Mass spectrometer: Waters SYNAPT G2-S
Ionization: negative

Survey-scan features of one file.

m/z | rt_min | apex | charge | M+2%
119.035 | 0.84 | 1.4e3 | - | -
190.018 | 0.84 | 1.1e3 | - | -
232.883 | 0.84 | 1.1e3 | - | -
145.014 | 0.90 | 1.3e3 | - | -
449.096 | 0.90 | 1.3e3 | - | -
331.947 | 0.98 | 1.2e3 | - | -
443.987 | 0.98 | 6.1e2 | - | -
213.002 | 1.04 | 1.3e3 | - | -
280.989 | 1.04 | 1.0e3 | - | -
199.941 | 1.04 | 9.3e2 | - | -
144.067 | 1.04 | 7.0e2 | - | -
130.051 | 1.04 | 5.5e2 | - | -
155.951 | 1.04 | 4.0e2 | - | -
180.913 | 1.04 | 3.6e2 | - | -
430.980 | 1.10 | 1.1e3 | - | -
364.026 | 1.10 | 6.9e2 | - | -
437.000 | 1.10 | 4.0e2 | - | -
314.051 | 1.10 | 2.4e2 | - | -
386.993 | 1.18 | 1.2e3 | - | -
151.001 | 1.18 | 8.0e2 | - | -
595.153 | 1.18 | 3.7e2 | - | -
206.987 | 1.24 | 1.2e3 | - | -
440.091 | 1.24 | 1.1e3 | - | -
308.083 | 1.24 | 9.1e2 | - | -
215.002 | 1.24 | 8.4e2 | - | -
159.030 | 1.32 | 1.1e3 | - | -
204.088 | 1.32 | 8.2e2 | - | -
178.018 | 1.32 | 7.0e2 | - | -
392.058 | 1.37 | 1.2e3 | - | -
101.024 | 1.37 | 1.1e3 | - | -
186.929 | 1.37 | 5.6e2 | - | -
200.056 | 1.37 | 5.5e2 | - | -
573.179 | 1.37 | 5.4e2 | - | -
280.086 | 1.37 | 5.1e2 | - | -
121.029 | 1.37 | 4.9e2 | - | -
215.054 | 1.45 | 1.1e3 | - | -
439.019 | 1.45 | 7.5e2 | - | -
311.037 | 1.45 | 6.2e2 | - | -
230.068 | 1.45 | 5.6e2 | - | -
264.053 | 1.45 | 3.6e2 | - | -
171.028 | 1.51 | 8.8e2 | - | -
268.078 | 1.51 | 7.7e2 | - | -
112.986 | 1.51 | 4.4e2 | - | -
212.002 | 1.51 | 3.2e2 | - | -
184.061 | 1.57 | 7.4e2 | - | -
509.064 | 1.57 | 4.5e2 | - | -
145.931 | 1.57 | 3.9e2 | - | -
290.033 | 1.65 | 1.0e3 | - | -
483.043 | 1.65 | 8.0e2 | - | -
174.956 | 1.65 | 5.1e2 | - | -
235.082 | 1.79 | 1.1e3 | - | -
417.102 | 1.79 | 1.0e3 | - | -
175.061 | 1.85 | 1.3e3 | - | -
333.083 | 1.85 | 1.2e3 | - | -
445.096 | 1.85 | 1.1e3 | - | -
391.124 | 1.93 | 1.3e3 | - | -
300.053 | 1.93 | 1.1e3 | - | -
180.066 | 1.93 | 7.2e2 | - | -
403.123 | 1.99 | 1.0e3 | - | -
178.051 | 1.99 | 6.7e2 | - | -
292.084 | 2.04 | 1.4e3 | - | -
393.139 | 2.04 | 1.3e3 | - | -
351.071 | 2.04 | 7.7e2 | - | -
241.071 | 2.13 | 6.7e2 | - | -
455.119 | 2.18 | 9.5e2 | - | -
361.111 | 2.18 | 8.2e2 | - | -
187.098 | 2.18 | 7.9e2 | - | -
435.184 | 2.18 | 6.7e2 | - | -
395.155 | 2.26 | 1.3e3 | - | -
447.092 | 2.26 | 1.2e3 | - | -
157.014 | 2.26 | 9.7e2 | - | -
287.149 | 2.26 | 9.6e2 | - | -
221.045 | 2.32 | 5.5e2 | - | -
407.097 | 2.32 | 4.7e2 | - | -
406.214 | 2.40 | 9.3e2 | - | -
174.056 | 2.40 | 6.8e2 | - | -
395.098 | 2.46 | 1.2e3 | - | -
183.066 | 2.46 | 1.2e3 | - | -
285.007 | 2.46 | 9.1e2 | - | -
375.164 | 2.46 | 8.1e2 | - | -
523.143 | 2.52 | 1.2e3 | - | -
425.106 | 2.52 | 1.1e3 | - | -
235.059 | 2.52 | 1.0e3 | - | -
415.030 | 2.52 | 8.8e2 | - | -
571.136 | 2.52 | 8.6e2 | - | -
463.215 | 2.52 | 6.6e2 | - | -
381.081 | 2.60 | 1.3e3 | - | -
425.143 | 2.60 | 1.2e3 | - | -
419.154 | 2.60 | 1.0e3 | - | -
245.139 | 2.60 | 9.2e2 | - | -
465.195 | 2.66 | 1.2e3 | - | -
205.049 | 2.66 | 1.2e3 | - | -
411.126 | 2.66 | 1.1e3 | - | -
421.205 | 2.66 | 7.1e2 | - | -
289.164 | 2.66 | 6.2e2 | - | -
307.138 | 2.74 | 1.4e3 | - | -
363.129 | 2.74 | 1.3e3 | - | -
236.523 | 2.74 | 7.8e2 | - | -
477.101 | 2.80 | 7.2e2 | - | -
473.200 | 2.80 | 6.6e2 | - | -
